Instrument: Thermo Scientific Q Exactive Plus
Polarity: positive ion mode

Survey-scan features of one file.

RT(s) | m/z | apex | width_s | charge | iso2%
496 | 240.1427 | 5.3e5 | 4 | - | -
496 | 459.2230 | 5.3e5 | 9 | - | -
497 | 872.5406 | 2.1e6 | 4 | 1 | 13
497 | 497.3107 | 8.6e5 | 9 | 2 | -
497 | 447.7650 | 6.3e5 | 4 | 2 | -
497 | 358.2330 | 4.5e5 | 3 | - | -
498 | 437.2538 | 1.1e6 | 10 | 2 | -
498 | 426.2453 | 1.0e6 | 3 | 2 | -
498 | 434.7587 | 4.9e5 | 4 | - | -
499 | 229.1433 | 5.3e5 | 4 | - | -
500 | 475.2906 | 1.1e6 | 6 | 1 | -
501 | 680.4050 | 2.3e6 | 3 | 1 | 8
501 | 349.2197 | 8.1e5 | 5 | 2 | -
501 | 340.7064 | 5.6e5 | 5 | 2 | -
502 | 432.2222 | 2.5e6 | 4 | 1 | 5
502 | 466.2927 | 6.1e5 | 8 | 2 | -
502 | 528.2977 | 5.0e5 | 6 | 1 | -
503 | 443.7638 | 3.3e6 | 8 | 2 | -
503 | 387.1643 | 2.3e6 | 4 | 1 | -
503 | 435.2505 | 1.8e6 | 6 | 2 | -
503 | 409.1462 | 1.3e6 | 4 | 1 | -
503 | 408.2691 | 6.7e5 | 5 | 2 | -
503 | 237.0752 | 5.4e5 | 4 | - | -
505 | 916.5668 | 2.0e6 | 3 | 1 | 12
505 | 481.3161 | 2.0e6 | 4 | 2 | -
505 | 227.1276 | 9.8e5 | 6 | 1 | -
505 | 316.1540 | 8.7e5 | 4 | 1 | -
505 | 519.3237 | 8.1e5 | 10 | 2 | -
506 | 252.1428 | 1.9e6 | 3 | 2 | -
506 | 459.2671 | 1.2e6 | 10 | 2 | -
506 | 176.0705 | 8.5e5 | 4 | 1 | -
507 | 448.2585 | 8.2e5 | 4 | 2 | -
509 | 110.0199 | 9.9e5 | 184 | - | -
510 | 488.3060 | 5.1e5 | 9 | 2 | -
511 | 465.7769 | 3.4e6 | 8 | 2 | -
511 | 218.2113 | 3.2e6 | 4 | 1 | -
511 | 371.2328 | 3.0e6 | 4 | 2 | -
511 | 88.0756 | 2.1e6 | 5 | - | -
511 | 457.2635 | 1.7e6 | 6 | 2 | -
511 | 724.4312 | 1.4e6 | 4 | 1 | 10
